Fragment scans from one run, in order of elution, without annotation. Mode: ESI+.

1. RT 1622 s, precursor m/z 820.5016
Large | 105.069 106.076 403.229 423.305 425.216 477.276 699.410 700.410 701.411 803.471 804.471 820.499
Small | 121.066 129.017 133.086 329.171 330.190 361.239 373.206 374.222 404.232 421.256 478.285 595.355 805.498

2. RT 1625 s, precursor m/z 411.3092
Large | 93.071 105.069 117.066 121.072 125.078 126.091 133.076 147.069 257.213 261.213 271.151 272.168 276.078 277.123 277.230 291.226 293.199 297.811 299.072 313.230 317.299 327.224 335.284 350.231 357.255 360.093 364.254 366.404 371.155 375.316 375.413 377.262 396.417 397.291 409.305
Small | 407.446

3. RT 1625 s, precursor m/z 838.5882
Large | 426.225 439.257 822.568 838.589
Small | 115.074 135.077 136.083 163.140 273.085 277.207 291.232 292.231 307.247 311.262 316.204 338.192 343.241 355.279 364.664 375.271 384.359 405.120 423.318 425.236 431.259 437.312 451.348 476.187 553.172 571.416 596.823 616.224 745.492 746.530 775.616 823.582

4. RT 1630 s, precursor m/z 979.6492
Large | 282.179 295.206 296.199 313.205 314.222 315.267 328.187 329.184 342.202 343.204 381.260 392.264 394.309 395.272 408.288 409.288 413.270 426.302 427.299 428.260 441.260 442.278 443.285 455.275 457.333 504.341 523.357 526.357 539.391 685.451 686.469 687.460 844.523 962.615 963.620 964.598

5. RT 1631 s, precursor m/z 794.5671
Large | 794.560
Small | 103.128 107.046 107.082 109.094 117.077 121.067 247.206 270.703 279.163 289.242 291.229 298.175 310.195 316.117 317.243 335.244 340.310 343.214 395.242 424.308 535.313 605.536 619.387 701.483 702.478 703.511 731.658 749.492 759.502 760.531 763.252 777.542 778.548 779.543 790.093

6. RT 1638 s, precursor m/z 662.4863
Large | 291.229 335.257 569.398 570.415 645.461 646.457 659.511 662.480
Small | 91.053 95.048 107.075 121.066 273.221 292.239 297.156 299.181 317.246 336.267 338.094 345.240 376.309 443.261 444.299 460.277 463.364 501.309 511.363 512.355 529.364 571.398 587.413 588.412 627.427 642.482 643.476 660.514

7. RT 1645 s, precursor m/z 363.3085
Large | 103.049 108.101 111.070 117.069 133.101 144.088 145.099 151.089 250.078 265.078 277.922 286.918 295.199 296.162 299.231 305.019 309.244 317.290 322.127 323.051 324.012 327.265 333.244 346.171 347.287 360.817 360.940 361.111 361.348

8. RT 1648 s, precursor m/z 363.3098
Large | 89.057 93.061 105.025 106.078 107.086 129.062 133.080 151.099 254.884 277.183 281.223 333.066 345.147 361.268
Small | 305.163 317.269 318.250 319.222 347.309 349.676

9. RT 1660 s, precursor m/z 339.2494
Large | 95.048 103.046 109.098 119.045 121.063 238.054 321.168 321.280 339.247
Small | 93.065 105.058 130.155 230.968 264.084 294.208 337.330

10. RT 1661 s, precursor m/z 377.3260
Large | 96.084 107.960 117.066 262.225 263.109 276.180 301.264 314.714 320.167 326.266 335.189 336.966 338.886 341.286 346.202 359.861 361.159 363.285 373.199 375.250
Small | 323.738 346.663

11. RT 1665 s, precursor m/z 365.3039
Large | 93.066 101.072 105.071 119.041 121.064 164.096 277.208 289.141 295.229 296.261 297.818 308.903 314.201 322.127 331.174 338.904 351.150 363.268
Small | 295.990

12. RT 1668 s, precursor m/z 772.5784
Large | 374.316 423.305 424.320 603.543 772.568
Small | 93.071 109.107 116.077 267.110 289.156 291.216 291.726 315.194 331.261 333.124 339.268 349.259 350.279 384.179 409.293 414.127 421.324 422.395 423.121 425.310 426.307 457.515 483.301 501.379 517.079 541.409 604.521 637.345 679.456 738.479 756.547

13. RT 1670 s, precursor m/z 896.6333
Large | 147.087 273.216 289.270 300.249 313.121 341.222 350.101 353.184 356.068 356.828 380.265 384.256 407.310 423.200 423.311 425.299 426.391 479.319 493.288 499.381 510.251 515.217 526.213 540.965 559.255 579.054 587.467 610.496 622.382 652.494 737.516 764.469 767.440 803.407 880.598 883.585

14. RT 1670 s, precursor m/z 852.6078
Large | 99.077 108.085 262.209 291.235 311.261 312.288 339.249 341.260 342.295 390.273 395.281 423.314 429.080 441.284 453.323 455.478 500.206 536.319 540.891 601.205 607.485 643.743 663.536 677.476 694.440 702.483 712.516 759.446 778.524 819.462 830.336 832.133 835.537 836.580 837.598 852.602

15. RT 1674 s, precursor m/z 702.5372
Large | 291.235 503.303 613.427 685.510 686.513 689.485 702.535
Small | 91.051 105.072 107.045 119.083 270.033 305.236 309.209 315.289 316.296 317.260 328.193 349.270 353.208 371.223 385.154 411.229 423.317 429.258 443.257 467.329 487.304 504.306 555.381 558.402 631.455 632.416 667.461 671.449 687.501

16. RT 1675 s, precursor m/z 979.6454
Large | 281.217 309.217 310.215 315.268 327.241 328.211 342.193 396.253 422.294 423.297 424.313 440.300 441.281 455.273 509.322 541.320 550.341 553.391 671.429 672.443 673.436 962.621 979.632
Small | 294.186 316.274 377.272 404.282 442.307 443.288 526.354 542.410 574.364 608.417 617.442 654.428 737.045

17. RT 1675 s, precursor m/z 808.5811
Large | 107.081 423.330 614.538 808.577
Small | 100.072 110.068 121.069 133.107 261.230 269.230 269.928 278.160 283.248 291.239 292.233 305.181 326.149 327.253 341.149 378.346 395.369 399.317 429.240 459.240 483.366 543.570 549.336 574.949 599.373 642.115 657.434 658.475 661.265 694.709 792.560 801.158

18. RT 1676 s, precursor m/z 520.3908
Large | 107.075 117.091 270.070 288.088 289.079 291.219 293.239 300.076 327.205 330.118 349.262 356.223 360.202 361.204 367.293 374.123 385.168 388.261 407.310 479.304 483.373
Small | 91.057 176.098 233.171 282.079 284.814 287.187 288.219 298.349 306.228 312.178 404.141 416.124 424.197 465.324 503.305

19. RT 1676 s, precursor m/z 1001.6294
Large | 1001.628
Small | 106.060 113.096 270.029 307.195 317.181 423.443 425.190 435.301 455.254 481.234 503.411 507.257 545.292 594.355 602.812 617.739 628.431 634.162 647.470 658.222 679.264 699.474 700.490 717.462 728.214 739.446 771.469 772.468 795.623 879.114 883.649 902.556 903.569 929.636 984.586

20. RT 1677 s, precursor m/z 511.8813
Large | 101.064 108.024 109.101 130.046 133.092 162.188 271.281 272.031 279.122 279.214 284.822 291.235 296.153 297.194 301.137 301.284 327.191 329.193 331.221 335.251 340.845 355.246 366.130 373.116 397.285 411.298 423.184 423.285 424.322 431.304 469.349 476.297 493.425 509.292 509.567 510.312

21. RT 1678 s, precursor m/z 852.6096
Large | 93.064 117.086 119.083 121.060 152.067 270.015 286.815 290.210 291.223 306.272 314.270 317.220 319.254 357.170 381.215 396.367 423.285 425.251 449.885 493.260 507.802 572.421 604.147 640.379 643.441 672.365 685.160 702.495 703.501 716.580 742.488 823.277 836.566 837.590 850.103 852.601

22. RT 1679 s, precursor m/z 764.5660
Large | 87.036 107.044 110.062 185.837 283.314 287.193 291.222 300.188 316.111 335.256 348.041 357.115 379.306 413.166 423.318 429.247 431.810 432.263 472.068 516.229 575.514 576.475 577.522 578.533 579.518 613.435 620.417 631.422 632.425 671.476 689.501 690.526 747.517 748.529 749.522 762.562

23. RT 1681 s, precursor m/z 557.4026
Large | 91.049 92.051 99.083 100.069 105.057 131.091 165.102 205.131 211.142 268.202 270.028 273.149 277.142 287.254 291.228 295.168 303.132 304.273 321.856 331.346 333.988 335.244 353.217 371.333 423.308 424.314 510.223 514.422 517.335 519.296 521.387 538.391 539.419 543.392 554.482 555.359

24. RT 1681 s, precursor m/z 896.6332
Large | 107.087 112.949 121.061 131.065 270.045 292.229 308.247 337.235 344.141 360.903 373.112 401.165 421.225 423.109 423.183 423.338 467.395 471.193 481.225 482.346 497.335 532.354 600.476 601.502 605.539 623.382 634.076 637.444 653.443 688.462 730.447 785.174 833.430 860.518 864.475 882.534

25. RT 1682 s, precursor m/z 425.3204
Large | 423.308
Small | 365.188

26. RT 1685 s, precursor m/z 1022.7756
Large | 119.092 163.121 280.177 291.218 321.214 328.205 331.189 339.217 341.238 342.211 349.258 360.859 377.301 389.269 407.306 423.295 434.301 441.263 452.292 453.314 454.349 470.329 487.268 532.298 548.219 581.421 595.428 625.773 666.448 685.449 827.497 887.565 888.575 1005.692 1006.688 1008.673

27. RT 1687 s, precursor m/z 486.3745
Large | 91.050 105.065 121.063 291.232 299.259 305.247 306.253 311.187 315.183 329.196 335.256 469.355
Small | 93.064 103.052 107.076 118.076 133.082 261.225 262.230 267.150 285.172 287.237 301.254 312.196 316.199 330.192 343.207 345.287 349.268 411.321 441.324 470.350

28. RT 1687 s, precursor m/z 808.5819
Large | 657.452 658.460 792.537 808.578
Small | 95.083 97.065 105.067 117.084 121.066 147.078 274.221 289.266 291.230 292.241 296.153 306.254 307.178 317.247 342.204 401.317 423.302 508.269 531.318 532.305 547.351 600.415 600.596 659.441 660.477 661.458 675.445 675.637 683.980 730.509 791.552 793.559

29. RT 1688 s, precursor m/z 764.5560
Large | 747.513 764.551
Small | 110.063 121.058 131.064 133.091 136.128 261.150 279.161 291.237 292.237 297.164 317.244 318.204 332.250 335.258 377.243 423.321 515.236 546.321 555.388 575.524 576.494 577.514 578.530 579.539 613.444 614.425 631.419 632.491 671.468 689.469 748.535 749.525 762.533 762.822

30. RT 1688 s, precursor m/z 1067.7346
Large | 342.202 369.274 370.277 455.282 482.358 483.366 595.448 596.442 699.470 700.463 708.529 709.520 1067.729
Small | 341.272 351.263 352.262 360.217 456.296 568.369 586.381 681.473 701.454 823.554 936.631 937.624 1049.697 1050.710

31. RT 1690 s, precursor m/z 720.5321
Large | 118.080 121.060 123.083 291.229 292.227 335.255 423.317 443.265 444.284 447.339 511.369 551.506 565.528 569.403 570.409 627.442 645.467 646.452 703.501 704.498 705.458 717.474 718.484
Small | 103.061 289.237 305.240 317.241 341.345 393.294 399.232 525.318 529.352 567.387 577.529 579.368 628.449

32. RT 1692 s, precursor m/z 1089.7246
Large | 845.523 1089.713
Small | 165.014 270.035 283.964 294.159 297.176 299.263 423.185 423.304 456.146 515.254 516.237 518.439 537.245 556.859 649.223 674.463 682.597 691.478 702.524 708.519 737.289 747.432 755.549 764.577 819.524 843.377 846.531 891.462 902.169 908.776 976.672 1015.576 1024.559 1087.728

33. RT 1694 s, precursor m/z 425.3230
Large | 423.308
Small | 285.160

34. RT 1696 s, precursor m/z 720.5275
Large | 569.402 703.494 720.526
Small | 105.066 121.065 135.085 147.085 149.086 261.215 265.168 273.216 277.221 291.229 299.181 317.236 335.263 336.260 377.277 399.232 443.259 444.250 461.277 483.374 484.362 529.354 570.410 571.414 587.404 588.420 627.460 645.452 646.469 703.701 704.501 705.473 718.475

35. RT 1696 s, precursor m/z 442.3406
Large | 91.051 105.070 107.057 118.076 119.077 121.064 135.087 261.218 271.156 285.169 291.233 292.237 299.177 305.251 349.271 398.227 425.325
Small | 93.065 103.051 149.025 150.078 168.876 262.220 275.228 286.173 287.228 293.261 306.257 325.080 401.265 407.313 426.352 427.342

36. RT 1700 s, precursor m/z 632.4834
Large | 91.045 131.070 269.172 291.226 293.152 295.175 315.211 333.230 335.267 337.208 338.219 355.214 369.373 481.350 482.349 485.362 496.352 499.378 613.441 615.445 617.435 629.522 630.449
Small | 121.064 292.242 305.250 306.836 324.277 349.269 357.136 358.192 403.272 423.330 473.346 500.376 618.424

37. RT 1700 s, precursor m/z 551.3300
Large | 551.336
Small | 101.070 112.084 121.061 129.988 130.042 255.235 259.084 291.226 292.961 298.342 301.151 312.324 314.168 322.039 340.016 350.999 353.175 357.165 401.287 419.310 420.219 427.158 447.254 452.222 489.262 501.340 515.000 519.379 534.337 536.465 547.325 548.375 548.542 549.353 549.532

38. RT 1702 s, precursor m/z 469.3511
Large | 291.228 299.257
Small | 98.983 105.065 109.106 202.165 277.209 292.231 300.266 335.271 379.231 467.311

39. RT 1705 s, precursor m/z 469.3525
Large | 291.236 292.234 299.256 335.265 467.288
Small | 91.052 98.980 104.061 107.074 121.070 131.079 133.094 170.018 259.985 267.149 300.268 311.176 379.242 382.273 412.311 417.345 433.321 435.249 453.369

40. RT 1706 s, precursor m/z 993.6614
Large | 309.217 310.218 327.230 328.199 342.206 440.313 441.291 685.450 686.453 993.661
Small | 281.218 292.191 297.188 326.233 329.204 329.259 343.197 360.209 377.274 395.266 396.271 405.283 422.297 423.290 424.286 442.279 455.287 553.397 554.382 555.358 652.457 668.440 669.428 695.456 976.639 977.637

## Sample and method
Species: Bacillus
Mass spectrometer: micrOTOF-Q II
Method: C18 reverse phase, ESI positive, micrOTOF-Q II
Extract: ethyl acetate
Medium: A1 liquid medium
Setting: marine, Antarctica
Insecticidal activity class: C
Material: bacterial culture extract
Title: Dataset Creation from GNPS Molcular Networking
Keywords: Marine, Bacteria
Accession: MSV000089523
